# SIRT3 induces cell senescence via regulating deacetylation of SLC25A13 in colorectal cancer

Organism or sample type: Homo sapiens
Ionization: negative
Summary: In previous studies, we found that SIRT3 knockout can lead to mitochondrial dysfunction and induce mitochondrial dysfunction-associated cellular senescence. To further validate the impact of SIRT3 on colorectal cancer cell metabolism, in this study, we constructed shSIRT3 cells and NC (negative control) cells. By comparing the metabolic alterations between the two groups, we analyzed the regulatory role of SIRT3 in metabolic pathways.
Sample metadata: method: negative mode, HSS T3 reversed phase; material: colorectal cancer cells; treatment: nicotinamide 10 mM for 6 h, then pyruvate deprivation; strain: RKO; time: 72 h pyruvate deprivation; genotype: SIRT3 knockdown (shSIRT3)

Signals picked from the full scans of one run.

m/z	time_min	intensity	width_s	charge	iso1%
330.1657	8.60	2.4e5	6	-	-
163.0232	8.60	1.6e5	88	-	-
180.8980	8.61	1.3e6	66	-	-
202.1083	8.61	1.3e6	5	-	-
396.8425	8.61	4.2e5	4	-	-
374.1011	8.61	3.7e5	6	-	-
441.8401	8.61	3.6e5	4	-	-
136.9079	8.61	3.0e5	56	-	-
498.7821	8.61	2.6e5	49	-	-
196.9933	8.61	2.4e5	4	-	-
128.8762	8.61	2.2e5	49	-	-
91.9193	8.61	1.9e5	133	-	-
212.0914	8.63	1.1e6	5	-	-
188.0912	8.63	6.1e5	4	-	-
310.8630	8.63	4.7e5	56	-	-
143.0695	8.63	3.1e5	152	-	-
233.1017	8.63	3.0e5	6	-	-
170.0806	8.63	2.5e5	6	-	-
304.1325	8.63	1.8e5	5	-	-
324.8576	8.63	1.5e5	46	-	-
105.9340	8.65	5.5e5	66	-	-
176.0370	8.65	4.1e5	5	-	-
309.8552	8.65	4.0e5	50	-	-
252.9151	8.65	3.7e5	65	-	-
328.8271	8.65	1.8e5	56	-	-
136.8898	8.65	1.5e5	61	-	-
307.8548	8.66	1.7e6	56	-	-
221.9014	8.66	1.6e6	119	-	-
289.1005	8.66	1.1e6	4	-	-
333.0902	8.66	6.2e5	4	-	-
191.8535	8.66	3.4e5	62	-	-
433.0144	8.66	2.0e5	4	-	-
274.8578	8.66	1.9e5	37	-	-
290.0329	8.68	2.9e5	6	-	-
321.0900	8.68	2.9e5	8	-	-
305.8594	8.68	2.6e5	54	-	-
289.1181	8.68	2.3e5	4	-	-
185.8641	8.68	2.0e5	62	-	-
188.9475	8.68	1.8e5	77	-	-
243.0319	8.68	1.6e5	6	-	-
159.0645	8.70	1.9e6	6	1	7
244.0636	8.70	7.4e5	3	-	-
136.0385	8.70	2.1e5	193	-	-
312.8583	8.70	1.9e5	51	-	-
274.1108	8.71	2.0e6	4	1	10
134.8928	8.71	4.4e5	74	-	-
515.1797	8.71	3.9e5	6	-	-
462.1899	8.73	4.9e5	7	1	27
500.1692	8.73	3.6e5	4	-	-
321.8708	8.73	3.6e5	47	-	-
759.1763	8.73	3.1e5	5	-	-
545.1902	8.73	2.0e5	12	-	-
455.7849	8.73	1.5e5	49	-	-
352.8525	8.75	6.0e5	60	-	-
326.8286	8.75	4.5e5	59	-	-
325.8526	8.75	2.6e5	48	-	-
224.0550	8.75	2.0e5	4	-	-
222.9013	8.75	2.0e5	83	-	-
167.8825	8.75	1.8e5	59	-	-
916.4241	8.75	1.7e5	5	-	-
308.8627	8.76	1.5e6	47	1	8
241.1181	8.76	5.7e5	4	-	-
334.8622	8.76	4.8e5	47	-	-
482.7873	8.76	3.4e5	43	-	-
189.0391	8.76	2.9e5	6	-	-
311.8421	8.76	2.8e5	48	-	-
209.9174	8.76	2.5e5	62	-	-
298.8338	8.76	2.0e5	53	-	-
408.7869	8.76	1.8e5	45	-	-
192.9273	8.78	2.1e6	173	-	-
338.8576	8.78	1.4e6	61	-	-
211.8725	8.78	6.5e5	67	-	-
347.0905	8.78	6.4e5	4	-	-
349.8660	8.78	6.1e5	60	1	16
223.8985	8.78	6.0e5	113	-	-
340.8522	8.78	4.9e5	53	-	-
335.8604	8.78	4.2e5	60	-	-
229.0276	8.78	3.7e5	5	-	-
339.8370	8.78	3.4e5	54	-	-
484.7874	8.78	3.2e5	44	-	-
468.1428	8.78	3.0e5	4	-	-
186.8960	8.78	2.9e5	49	-	-
208.0600	8.78	2.3e5	4	-	-
124.8893	8.78	2.2e5	56	-	-
245.8936	8.78	2.0e5	52	-	-
242.8985	8.78	1.6e5	34	-	-
375.0853	8.80	1.2e6	5	-	-
196.8928	8.80	2.2e5	52	-	-
559.2055	8.80	1.6e5	4	-	-
191.9271	8.81	3.1e5	65	-	-
91.0283	8.81	2.8e5	14	-	-
171.0104	8.81	2.3e5	8	-	-
193.0716	8.81	1.8e5	105	-	-
548.1453	8.81	1.5e5	17	-	-
104.9262	8.83	7.3e5	65	-	-
362.8740	8.83	4.6e5	151	-	-
220.9529	8.83	2.8e5	8	-	-
247.1175	8.83	2.6e5	4	-	-
94.0280	8.83	2.3e5	118	-	-
148.9170	8.83	1.6e5	126	-	-
